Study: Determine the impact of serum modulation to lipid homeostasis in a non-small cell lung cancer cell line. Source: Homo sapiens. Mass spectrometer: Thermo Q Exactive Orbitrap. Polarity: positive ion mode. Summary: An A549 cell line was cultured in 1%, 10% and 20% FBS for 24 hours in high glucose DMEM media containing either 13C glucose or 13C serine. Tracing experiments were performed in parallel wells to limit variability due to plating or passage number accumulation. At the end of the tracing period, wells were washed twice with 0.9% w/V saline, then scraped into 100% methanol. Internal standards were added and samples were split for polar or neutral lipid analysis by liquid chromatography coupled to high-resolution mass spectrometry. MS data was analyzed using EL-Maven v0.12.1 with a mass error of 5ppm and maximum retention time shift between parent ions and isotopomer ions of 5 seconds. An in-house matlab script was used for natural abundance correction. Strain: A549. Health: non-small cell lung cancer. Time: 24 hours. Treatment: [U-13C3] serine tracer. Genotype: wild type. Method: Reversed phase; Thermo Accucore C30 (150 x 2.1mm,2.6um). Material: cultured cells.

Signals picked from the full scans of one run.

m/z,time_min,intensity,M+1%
938.853,25.70,1.5e5,71
589.554,25.70,1.0e5,-
897.788,25.72,9.5e4,69
912.838,25.74,3.3e5,60
1008.894,25.74,1.8e5,71
867.778,25.74,1.7e5,53
983.882,25.74,1.5e5,-
886.822,25.76,1.1e5,69
982.879,25.77,2.2e5,-
563.541,25.80,3.0e5,41
640.697,25.80,1.0e5,-
652.602,25.81,2.6e5,55
1277.260,25.81,1.8e5,82
841.761,25.83,3.2e5,64
1270.214,25.83,3.1e5,103
866.817,25.84,5.9e5,71
980.864,25.84,1.1e5,71
1263.170,25.85,2.3e5,91
645.558,25.86,3.4e5,42
1034.909,25.86,1.5e5,-
1268.125,25.86,9.8e4,-
1036.915,25.89,8.3e4,-
1289.187,25.90,1.4e5,104
938.852,25.90,9.5e4,83
537.524,25.93,3.9e5,41
1035.912,25.93,1.0e5,-
687.547,25.94,8.8e4,-
1322.244,25.94,8.8e4,108
671.573,25.95,4.3e5,55
815.746,25.95,3.1e5,64
960.886,25.96,2.3e5,38
1348.261,25.96,1.7e5,83
1315.200,25.96,8.9e4,86
963.834,25.97,1.4e5,-
720.607,25.97,1.3e5,58
727.709,25.97,1.2e5,-
1382.323,25.97,9.3e4,-
290.159,25.98,8.9e4,-
912.837,25.98,8.1e4,-
541.291,25.99,1.4e5,48
964.838,25.99,9.2e4,-
614.587,26.02,2.0e5,-
1060.925,26.02,1.1e5,80
697.588,26.02,9.5e4,-
938.822,26.04,2.4e5,38
615.590,26.05,1.1e5,-
953.793,26.05,1.0e5,60
730.648,26.07,3.5e5,53
746.623,26.07,8.2e4,-
937.819,26.08,3.5e5,-
445.120,26.08,3.0e5,-
718.649,26.10,6.2e5,46
723.604,26.13,8.6e4,-
984.894,26.14,2.4e5,75
927.777,26.16,2.0e5,63
605.550,26.16,8.8e4,-
984.276,26.19,8.0e4,-
621.599,26.22,1.2e5,-
902.765,26.22,1.1e5,-
607.566,26.23,1.2e5,-
850.821,26.23,9.1e4,-
579.534,26.24,1.7e5,-
883.842,26.27,2.5e5,-
901.762,26.27,1.8e5,-
938.853,26.31,8.6e4,80
659.574,26.31,8.4e4,-
744.665,26.32,3.1e5,-
914.852,26.32,8.3e4,-
862.821,26.33,8.7e4,-
391.284,26.33,7.9e4,-
654.618,26.34,5.7e5,45
745.668,26.35,1.8e5,35
824.805,26.36,8.4e4,76
355.368,26.37,1.3e5,-
1060.925,26.39,3.2e5,76
1036.923,26.39,1.3e5,66
680.633,26.39,8.8e4,59
972.894,26.40,1.8e5,70
1010.910,26.40,1.0e5,-
789.852,26.41,1.3e5,56
240.232,26.41,1.0e5,-
303.195,26.42,9.8e4,-
946.879,26.44,3.1e5,65
538.145,26.44,1.5e5,-
825.773,26.44,8.4e4,-
1011.915,26.44,7.9e4,-
775.636,26.45,1.2e5,59
453.238,26.46,9.1e4,-
658.653,26.54,7.9e4,-
920.864,26.55,2.3e5,-
891.857,26.56,1.1e5,-
322.176,26.56,8.1e4,-
520.395,26.57,7.9e4,-
890.853,26.59,1.6e5,-
549.416,26.59,8.6e4,-
921.867,26.60,1.5e5,-
1034.910,26.63,2.8e5,86
438.306,26.63,8.0e4,-
1206.332,26.64,8.3e4,-
894.848,26.67,1.9e5,57
